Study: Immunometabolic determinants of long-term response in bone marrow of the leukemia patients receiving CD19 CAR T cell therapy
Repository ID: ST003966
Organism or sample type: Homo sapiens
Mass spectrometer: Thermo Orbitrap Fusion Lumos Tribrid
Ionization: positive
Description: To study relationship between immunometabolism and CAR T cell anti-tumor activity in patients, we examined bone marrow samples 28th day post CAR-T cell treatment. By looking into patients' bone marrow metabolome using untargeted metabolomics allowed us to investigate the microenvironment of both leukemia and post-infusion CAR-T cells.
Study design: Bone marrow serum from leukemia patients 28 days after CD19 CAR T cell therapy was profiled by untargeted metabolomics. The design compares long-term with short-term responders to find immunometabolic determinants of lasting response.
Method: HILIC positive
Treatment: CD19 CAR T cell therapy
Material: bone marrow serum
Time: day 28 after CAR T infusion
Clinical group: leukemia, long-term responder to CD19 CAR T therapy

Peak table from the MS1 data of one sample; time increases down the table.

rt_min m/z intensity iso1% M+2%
4.98 214.2530 2.8e5 - -
4.98 200.2373 2.4e5 - -
4.98 109.0590 2.3e5 - -
4.98 527.3800 2.2e5 - -
4.98 302.2149 2.0e5 - -
4.98 332.1494 1.8e5 - -
4.98 187.0714 1.6e5 - -
4.99 114.0661 1.8e6 - -
4.99 570.3545 3.5e5 - -
4.99 87.0916 2.5e5 - -
4.99 242.2844 2.3e5 - -
4.99 157.1699 1.5e5 - -
5.00 139.1229 1.2e6 10 -
5.00 111.0916 3.6e5 - -
5.00 481.3485 2.5e5 - -
5.00 464.2830 2.2e5 - -
5.00 238.1915 2.0e5 - -
5.01 102.1277 1.6e6 - -
5.01 344.2795 9.0e5 22 -
5.01 506.2742 1.6e5 - -
5.01 199.1805 1.5e5 - -
5.02 220.1333 9.4e5 - -
5.02 569.3428 4.0e5 - -
5.02 454.3891 2.9e5 - -
5.02 438.2981 2.2e5 - -
5.03 81.0447 1.2e6 - -
5.03 472.3413 1.9e5 - -
5.03 546.3537 1.1e6 35 -
5.03 186.1853 2.1e5 - -
5.03 170.1288 1.6e5 - -
5.03 211.9930 1.6e5 - -
5.04 139.1230 1.0e6 - -
5.04 97.0760 9.3e5 - -
5.05 169.0607 6.6e5 - -
5.05 366.2638 2.4e5 - -
5.05 172.1332 2.1e5 - -
5.05 130.0864 1.7e5 - -
5.05 203.2198 1.6e5 - -
5.06 112.0505 6.5e5 - -
5.06 548.3705 1.5e5 - -
5.07 448.3418 3.6e5 - -
5.07 729.5894 3.5e5 - -
5.07 213.1133 2.4e5 - -
5.08 543.3266 7.4e5 - -
5.08 452.3732 3.2e5 - -
5.08 450.3576 2.8e5 - -
5.09 104.1069 6.5e5 - -
5.09 277.1910 2.5e5 - -
5.10 226.0824 1.5e6 12 -
5.10 130.1590 1.2e6 - -
5.10 202.2165 8.6e5 - -
5.10 526.2925 6.3e5 35 -
5.10 343.2672 3.0e5 - -
5.11 545.3428 1.2e6 - -
5.11 446.3264 2.9e5 - -
5.11 218.2115 1.7e5 - -
5.12 81.0447 1.3e6 - -
5.12 178.2873 1.0e6 - -
5.12 511.3585 3.6e5 - -
5.12 441.3323 1.7e5 - -
5.12 182.1651 1.6e5 - -
5.13 242.2229 4.8e5 - -
5.13 414.3579 3.7e5 - -
5.13 109.0760 2.3e5 - -
5.14 340.2481 3.9e5 - -
5.14 594.3763 1.7e5 - -
5.14 104.9923 1.6e5 - -
5.14 249.1960 1.6e5 - -
5.15 118.1226 3.2e5 - -
5.15 221.1368 1.6e5 - -
5.16 444.2227 5.9e5 - -
5.16 422.3264 4.3e5 - -
5.16 299.1619 3.2e5 - -
5.16 230.2480 2.6e5 - -
5.16 468.3883 2.5e5 - -
5.16 197.1284 2.2e5 - -
5.16 89.0597 1.7e5 - -
5.16 394.3528 1.6e5 - -
5.18 114.0662 9.7e5 - -
5.18 219.1744 2.8e5 - -
5.19 178.2903 7.7e5 - -
5.19 496.3742 6.3e5 - -
5.19 496.3949 4.2e5 - -
5.19 799.6668 3.3e5 - -
5.20 785.6518 1.4e6 47 -
5.20 496.3826 1.2e6 - -
5.20 97.0760 9.5e5 - -
5.20 174.1026 5.5e5 - -
5.20 783.6369 3.4e5 61 -
5.20 384.3103 1.6e5 - -
5.21 386.3264 2.1e5 - -
5.21 492.3315 1.7e5 - -
5.22 757.6208 1.1e6 47 -
5.22 394.2950 8.3e5 28 -
5.22 396.3108 7.3e5 30 -
5.22 337.2735 1.8e5 - -
5.22 87.0441 1.8e5 - -
5.22 416.2641 1.7e5 - -
5.23 81.0447 1.1e6 - -
5.23 759.6344 5.1e5 43 -
